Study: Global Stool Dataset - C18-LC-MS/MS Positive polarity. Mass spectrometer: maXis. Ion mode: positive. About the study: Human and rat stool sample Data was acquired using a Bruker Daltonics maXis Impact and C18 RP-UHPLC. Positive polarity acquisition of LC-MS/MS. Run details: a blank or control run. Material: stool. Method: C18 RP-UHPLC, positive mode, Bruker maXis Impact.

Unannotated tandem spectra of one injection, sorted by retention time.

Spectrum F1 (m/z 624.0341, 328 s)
- W ≤ 8 %: 477.988 455.987 558.017 475.993
- M 8–33 %: 540.006
- S > 33 %: 622.029

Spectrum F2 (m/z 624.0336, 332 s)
- W ≤ 8 %: 558.015 393.970 477.987
- M 8–33 %: 540.005
- S > 33 %: 622.029

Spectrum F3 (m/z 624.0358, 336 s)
- W ≤ 8 %: 477.990 558.017
- M 8–33 %: 540.005
- S > 33 %: 622.029

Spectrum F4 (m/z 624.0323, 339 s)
- W ≤ 8 %: 477.989 558.017 393.970
- M 8–33 %: 540.006
- S > 33 %: 622.029

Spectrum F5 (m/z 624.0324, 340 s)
- W ≤ 8 %: 477.988 475.994 558.016
- M 8–33 %: 540.005
- S > 33 %: 622.029

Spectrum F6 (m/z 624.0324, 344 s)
- W ≤ 8 %: 558.013 477.988
- M 8–33 %: 540.006
- S > 33 %: 622.029

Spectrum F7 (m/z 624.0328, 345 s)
- W ≤ 8 %: 477.988 475.992 393.968 558.015
- M 8–33 %: 540.006
- S > 33 %: 622.029

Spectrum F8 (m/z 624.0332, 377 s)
- W ≤ 8 %: 477.987 558.018 393.971
- M 8–33 %: 540.007
- S > 33 %: 622.029

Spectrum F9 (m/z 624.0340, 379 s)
- W ≤ 8 %: 558.013 477.990 393.970 624.031
- M 8–33 %: 540.006
- S > 33 %: 622.029

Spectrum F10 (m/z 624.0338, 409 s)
- W ≤ 8 %: 477.990 393.969
- M 8–33 %: 540.005
- S > 33 %: 622.029

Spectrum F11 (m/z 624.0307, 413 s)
- W ≤ 8 %: 477.989 558.013
- M 8–33 %: 540.006
- S > 33 %: 622.029

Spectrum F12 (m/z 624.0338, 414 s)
- W ≤ 8 %: 477.988 558.013 455.984
- M 8–33 %: 540.003
- S > 33 %: 622.029

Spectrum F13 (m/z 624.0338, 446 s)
- W ≤ 8 %: 477.989 455.988
- M 8–33 %: 540.005
- S > 33 %: 622.029

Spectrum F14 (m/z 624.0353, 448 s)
- W ≤ 8 %: 558.016 477.990 624.033
- M 8–33 %: 540.005
- S > 33 %: 622.030

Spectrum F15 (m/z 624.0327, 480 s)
- W ≤ 8 %: 558.014 477.989
- M 8–33 %: 540.003
- S > 33 %: 622.029

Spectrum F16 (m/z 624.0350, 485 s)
- W ≤ 8 %: 477.990
- M 8–33 %: 540.005
- S > 33 %: 622.029

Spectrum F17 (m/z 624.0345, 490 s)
- W ≤ 8 %: 477.990 558.017 393.971
- M 8–33 %: 540.007
- S > 33 %: 622.029

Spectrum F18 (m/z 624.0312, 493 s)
- W ≤ 8 %: 477.989 558.016
- M 8–33 %: 540.005
- S > 33 %: 622.029

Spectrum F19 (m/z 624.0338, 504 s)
- W ≤ 8 %: 558.014 455.986 477.989
- M 8–33 %: 540.006
- S > 33 %: 622.029

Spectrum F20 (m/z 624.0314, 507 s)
- W ≤ 8 %: 477.989 558.014 393.968
- M 8–33 %: 540.006
- S > 33 %: 622.030

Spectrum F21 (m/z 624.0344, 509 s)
- W ≤ 8 %: 558.019 477.989 393.970 475.992
- M 8–33 %: 540.007
- S > 33 %: 622.029

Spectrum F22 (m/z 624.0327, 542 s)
- W ≤ 8 %: 393.969 558.017
- M 8–33 %: 540.005 477.988
- S > 33 %: 622.028

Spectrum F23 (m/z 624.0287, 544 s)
- W ≤ 8 %: 477.988 558.014 393.970
- M 8–33 %: 540.004
- S > 33 %: 622.029

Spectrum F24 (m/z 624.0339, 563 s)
- W ≤ 8 %: 477.989 558.016
- M 8–33 %: 540.005
- S > 33 %: 622.028

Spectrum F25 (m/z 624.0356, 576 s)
- W ≤ 8 %: 477.990 558.016 393.968
- M 8–33 %: 540.007
- S > 33 %: 622.029

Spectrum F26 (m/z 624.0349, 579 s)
- W ≤ 8 %: 477.988 558.018 624.031
- M 8–33 %: 540.007
- S > 33 %: 622.029

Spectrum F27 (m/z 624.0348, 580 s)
- W ≤ 8 %: 477.991 558.014
- M 8–33 %: 540.005
- S > 33 %: 622.029

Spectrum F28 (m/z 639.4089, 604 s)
- M 8–33 %: 126.089 377.027 266.105 523.241 301.141 302.148 207.015 250.175 579.842 534.909 167.031 181.960 451.220
- S > 33 %: 639.409

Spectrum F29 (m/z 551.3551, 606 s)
- M 8–33 %: 487.305 202.003 345.157 321.197 346.177 254.103 115.964 127.070 220.028 411.153 210.943 347.073 200.095
- S > 33 %: 551.354

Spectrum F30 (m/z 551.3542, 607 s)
- W ≤ 8 %: 301.140 278.061 257.954 156.946 249.168 187.147 219.978 444.699 160.988
- M 8–33 %: 327.238 326.871 282.103 133.091
- S > 33 %: 551.353

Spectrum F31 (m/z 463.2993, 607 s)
- M 8–33 %: 341.243 157.908 165.066 235.094 339.193 177.002 337.197 303.190 363.967 365.105 164.935 418.208 240.908
- S > 33 %: 463.299

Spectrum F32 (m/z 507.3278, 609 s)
- W ≤ 8 %: 386.360 486.196 115.054 374.016 164.944 383.019 389.288 54.033 158.972
- M 8–33 %: 186.088 351.281 371.173 371.227
- S > 33 %: 507.331

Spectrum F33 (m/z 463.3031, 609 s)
- M 8–33 %: 419.168 267.163 184.122 403.204 265.009 202.937 307.123 136.944 349.182 356.017 336.180 139.003 238.124
- S > 33 %: 463.301

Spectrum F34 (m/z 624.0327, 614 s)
- W ≤ 8 %: 477.987 558.015
- M 8–33 %: 540.005
- S > 33 %: 622.030

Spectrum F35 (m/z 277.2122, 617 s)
- W ≤ 8 %: 121.031 99.984 101.003 158.093 202.985 163.088 188.971 249.152 202.049
- M 8–33 %: 234.127 150.025 144.078 115.056
- S > 33 %: 149.024

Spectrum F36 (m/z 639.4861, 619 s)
- M 8–33 %: 639.484 375.237 321.215 340.220 358.233 376.243 355.217 383.218 330.670 357.170 371.175 373.187
- S > 33 %: 339.218 357.231

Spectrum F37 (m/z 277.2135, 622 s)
- W ≤ 8 %: 170.959 249.148 158.093 235.127 237.152 178.077 253.077 105.883 189.192 133.101 245.116
- M 8–33 %: 234.127 150.025
- S > 33 %: 149.024

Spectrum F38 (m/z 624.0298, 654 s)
- W ≤ 8 %: 477.989 393.967
- M 8–33 %: 540.006
- S > 33 %: 622.029

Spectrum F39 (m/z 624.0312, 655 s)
- W ≤ 8 %: 558.016 477.986 475.996
- M 8–33 %: 540.004
- S > 33 %: 622.028

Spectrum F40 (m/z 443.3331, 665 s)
- M 8–33 %: 341.235 359.239 189.020 441.482 323.227 247.058 140.064 187.003 206.909 142.952 107.085 117.069 311.005
- S > 33 %: 443.335

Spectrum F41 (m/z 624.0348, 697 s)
- W ≤ 8 %: 393.971 558.017 455.986
- M 8–33 %: 540.005
- S > 33 %: 622.029

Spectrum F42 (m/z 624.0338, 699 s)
- W ≤ 8 %: 477.990 541.005 558.018 455.985 393.969
- M 8–33 %: 540.005
- S > 33 %: 622.029

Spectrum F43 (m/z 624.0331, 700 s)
- W ≤ 8 %: 558.016 475.993
- M 8–33 %: 540.005 477.988
- S > 33 %: 622.029

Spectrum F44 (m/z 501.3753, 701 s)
- M 8–33 %: 121.064 311.187 205.018 405.298 312.855 193.039 341.809 373.832 177.092 182.081 211.130 415.173 154.940
- S > 33 %: 501.375

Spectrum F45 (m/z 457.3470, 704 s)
- W ≤ 8 %: 167.031 278.784
- M 8–33 %: 337.202 385.064 264.043 270.955 323.291 395.209 115.962 285.005 163.917 107.052 183.023
- S > 33 %: 457.348

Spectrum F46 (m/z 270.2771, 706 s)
- M 8–33 %: 119.091 145.100 189.129 177.156 105.070 133.101 171.118 215.179 203.143 201.164 230.143 174.101
- S > 33 %: 270.277 163.112

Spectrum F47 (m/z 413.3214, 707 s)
- M 8–33 %: 189.009 311.180 227.950 188.024 119.084 177.168 295.195 118.972 121.102 223.132 389.194 92.992 310.812
- S > 33 %: 413.322

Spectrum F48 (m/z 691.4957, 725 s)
- W ≤ 8 %: 416.953 192.973 262.019 366.280 423.219 425.971 406.158 565.950 403.016 487.020 244.920 445.903
- M 8–33 %: 184.071
- S > 33 %: 691.494

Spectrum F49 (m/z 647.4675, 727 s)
- W ≤ 8 %: 321.236 442.355 352.256 111.118 155.010 178.133 395.901 429.292 440.672 286.830 413.243 309.173
- M 8–33 %: 158.964
- S > 33 %: 647.469

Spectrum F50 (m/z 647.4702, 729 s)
- M 8–33 %: 155.014 357.237 332.154 259.150 156.093 184.981 287.167 186.148 255.207 327.889 353.232 211.873 347.214
- S > 33 %: 647.467

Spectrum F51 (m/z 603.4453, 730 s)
- W ≤ 8 %: 140.064 190.902 307.189 234.731 270.242 544.472 107.060 428.716 330.067 600.380 300.295
- M 8–33 %: 327.230 301.142
- S > 33 %: 603.443

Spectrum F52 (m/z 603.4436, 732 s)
- M 8–33 %: 327.224 537.887 283.119 381.053 351.247 127.982 284.096 468.282 520.112 516.569 281.916 429.774 504.756
- S > 33 %: 603.442

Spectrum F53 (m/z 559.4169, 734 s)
- M 8–33 %: 262.988 241.825 437.274 294.895 394.013 175.119 247.856 350.998 190.946 270.114 286.093 296.758 519.125
- S > 33 %: 559.419

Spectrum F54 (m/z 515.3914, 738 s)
- M 8–33 %: 513.383 95.087 409.332 395.118 364.259 280.966 146.029 387.889 163.040 242.982 322.880 238.931 348.089
- S > 33 %: 515.392

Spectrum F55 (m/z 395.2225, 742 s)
- M 8–33 %: 116.974
- S > 33 %: 173.010 174.991 189.005 185.010 170.996 158.996 313.167 184.986 203.025 167.037 187.026 225.039 199.027

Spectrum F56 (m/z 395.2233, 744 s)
- M 8–33 %: 185.011 160.990 213.041 313.167 176.985 155.036
- S > 33 %: 170.995 174.991 184.986 173.011 158.995 189.005 145.017 157.015

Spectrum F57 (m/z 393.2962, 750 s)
- M 8–33 %: 189.006 170.994 158.992 198.999 241.071 156.983 215.061 213.040 131.002 185.043 167.037
- S > 33 %: 149.023 174.990 173.011

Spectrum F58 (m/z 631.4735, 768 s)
- M 8–33 %: 351.241 264.269 109.106 95.079 162.077 252.104 471.969 493.384 321.239 420.703 328.231 483.871 137.107
- S > 33 %: 631.475

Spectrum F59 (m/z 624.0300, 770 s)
- W ≤ 8 %: 477.989 393.969 558.016
- M 8–33 %: 540.006
- S > 33 %: 622.029

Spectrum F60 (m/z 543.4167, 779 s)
- W ≤ 8 %: 203.175 123.118
- M 8–33 %: 385.724 453.224 269.230 438.201 192.071 337.157 424.475 510.448 265.197 299.067 497.397
- S > 33 %: 543.423

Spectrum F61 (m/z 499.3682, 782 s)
- S > 33 %: 497.375 184.897 123.008 165.064 261.964 122.105 324.951 129.987 217.029 229.095 301.202 155.971 276.975 300.992

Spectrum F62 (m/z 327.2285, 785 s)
- W ≤ 8 %: 220.882 157.986 210.101 98.983 184.179 204.856
- M 8–33 %: 207.123 215.883 325.217 124.084 282.277 262.894 120.078
- S > 33 %: 327.229

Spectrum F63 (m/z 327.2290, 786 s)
- W ≤ 8 %: 194.015
- M 8–33 %: 285.272 240.877 245.891 93.070 124.011 215.886 95.086 221.127 215.167 124.088 148.114 210.886
- S > 33 %: 327.230

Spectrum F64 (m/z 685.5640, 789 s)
- W ≤ 8 %: 683.558 412.391 683.901 516.664 562.357 600.465 491.919 498.825 373.236 498.732 95.085 166.097 683.376
- S > 33 %: 685.566

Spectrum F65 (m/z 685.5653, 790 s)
- W ≤ 8 %: 683.504 330.245 541.133 683.553 509.918 343.199 167.090 401.174 155.037 604.021 263.104 575.518 138.086
- S > 33 %: 685.564

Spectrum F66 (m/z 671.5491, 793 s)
- W ≤ 8 %: 343.217 669.568 669.375 669.426 600.465 626.179 106.069 166.088 143.092 428.029 375.217 171.112 196.045
- S > 33 %: 671.548

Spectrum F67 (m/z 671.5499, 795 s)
- W ≤ 8 %: 669.416 662.524 344.965 160.049 301.207 668.401 243.218 373.344 249.059 373.229 175.133 247.130
- M 8–33 %: 343.217
- S > 33 %: 671.550

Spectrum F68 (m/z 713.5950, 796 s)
- W ≤ 8 %: 711.429 447.785 692.594 185.113 616.433 711.589 248.240 290.196 284.810 391.291 190.120 351.241 526.387
- S > 33 %: 713.596

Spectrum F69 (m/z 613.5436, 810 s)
- W ≤ 8 %: 283.259 217.116 322.224 611.528 343.236 518.401 389.814 576.510 194.090 265.246 357.346 425.676 446.285
- S > 33 %: 613.544

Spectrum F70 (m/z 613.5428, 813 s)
- W ≤ 8 %: 611.553 537.675 611.401 313.249 345.187 116.057 173.133 322.281 479.243 480.942 137.083 95.066 312.268
- S > 33 %: 613.542

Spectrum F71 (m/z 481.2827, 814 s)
- M 8–33 %: 193.095 442.284 315.974 439.364 290.952 273.957 275.139 322.244 435.285 116.970 210.003 257.157 315.116
- S > 33 %: 481.281

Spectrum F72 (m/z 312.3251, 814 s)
- W ≤ 8 %: 198.989 148.082 116.112 225.126 141.071 196.945 121.077 117.071 171.115 267.881 105.070
- M 8–33 %: 135.114 97.101
- S > 33 %: 312.325

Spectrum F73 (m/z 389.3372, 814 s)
- W ≤ 8 %: 296.847 121.027 289.198 151.026 218.204 287.194 223.200 255.153 261.044 322.127
- M 8–33 %: 389.335 149.059 269.961
- S > 33 %: 149.023

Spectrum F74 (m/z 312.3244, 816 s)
- M 8–33 %: 310.314 265.256 180.959 187.989 149.100 243.171 257.157 254.140 271.180 157.033 230.104 125.100 144.140
- S > 33 %: 312.325

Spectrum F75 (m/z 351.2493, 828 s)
- M 8–33 %: 349.185 144.137 281.209 207.178 242.256 304.253 201.083 293.177 255.121 116.052 349.268 184.149 294.147
- S > 33 %: 284.293

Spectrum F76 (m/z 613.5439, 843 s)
- W ≤ 8 %: 611.523 440.484 374.270 402.190 447.285 363.868 212.073 473.432 394.336 407.979 590.840 255.124 315.293
- S > 33 %: 613.547

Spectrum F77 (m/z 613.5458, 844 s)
- W ≤ 8 %: 158.989
- M 8–33 %: 323.138 388.222 222.082 475.929 215.161 314.799 586.528 137.111 203.007 369.337 611.513 608.935
- S > 33 %: 613.546

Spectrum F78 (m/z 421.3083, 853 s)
- W ≤ 8 %: 323.030 335.936 198.969 366.303 160.001 121.034 185.915
- M 8–33 %: 365.244 309.184 366.247 419.306 146.978 207.091
- S > 33 %: 421.310

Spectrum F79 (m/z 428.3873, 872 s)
- M 8–33 %: 426.293 192.002 331.310 426.380 241.047 330.280 255.204 230.976 174.134 253.926 337.150 293.201 425.073
- S > 33 %: 428.388

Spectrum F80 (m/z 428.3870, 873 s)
- M 8–33 %: 426.316 175.000 191.103 203.021 304.145 235.063 426.434 316.134 368.322 328.758 426.271 236.186 241.047
- S > 33 %: 428.390

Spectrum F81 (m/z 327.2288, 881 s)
- M 8–33 %: 325.221 243.883 186.220 235.893 116.968 251.903 261.894 230.868 115.965 222.860 220.869 235.960 238.880
- S > 33 %: 327.228

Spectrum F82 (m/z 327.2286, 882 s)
- W ≤ 8 %: 157.100 215.888 261.898
- M 8–33 %: 243.889 233.897 238.879 115.967 230.888 194.874 210.883 245.882 263.891 325.214
- S > 33 %: 327.229

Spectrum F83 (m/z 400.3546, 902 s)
- W ≤ 8 %: 255.105 329.143 151.046 278.260 154.985 231.157 331.061 255.054 325.274 335.149 381.348 215.053
- M 8–33 %: 398.340
- S > 33 %: 400.357

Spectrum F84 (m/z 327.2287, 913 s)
- M 8–33 %: 233.898 243.881 220.869 210.888 126.977 215.889 235.898 244.876 325.211 186.223 263.892 232.863 245.874
- S > 33 %: 327.229

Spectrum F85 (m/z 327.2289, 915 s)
- M 8–33 %: 230.863 325.217 233.899 192.871 217.882 220.868 139.118 215.891 243.884 245.028 235.894 215.861 240.885
- S > 33 %: 327.229

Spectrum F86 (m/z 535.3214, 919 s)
- M 8–33 %: 318.793 167.916 381.798 234.901 533.502 162.092 517.509 366.135 533.190 174.992 426.664 340.175 397.020
- S > 33 %: 535.324

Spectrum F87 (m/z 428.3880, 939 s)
- M 8–33 %: 293.204 227.063 189.004 199.039 357.165 271.059 174.993 290.230 329.125 132.997 187.006 200.005 257.160
- S > 33 %: 428.386

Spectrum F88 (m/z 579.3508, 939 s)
- W ≤ 8 %: 196.972 271.147 287.237 342.312 494.258
- M 8–33 %: 413.300 349.172 314.270 314.919 327.234 276.076 523.281 343.221
- S > 33 %: 579.351

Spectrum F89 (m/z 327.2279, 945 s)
- M 8–33 %: 215.891 233.904 235.902 240.876 232.866 238.878 325.213 234.897 244.889 186.219 220.871 243.880 202.866
- S > 33 %: 327.229

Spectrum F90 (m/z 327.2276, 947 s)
- M 8–33 %: 235.894 261.894 233.899 192.875 234.895 243.888 325.220 222.864 238.875 210.880 215.885 220.868 230.874
- S > 33 %: 327.228

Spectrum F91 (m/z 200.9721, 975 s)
- W ≤ 8 %: 144.948
- M 8–33 %: 141.935 155.975 138.970 177.958 114.949 93.974 160.950 178.961 115.949 132.958
- S > 33 %: 96.938 137.964 159.947
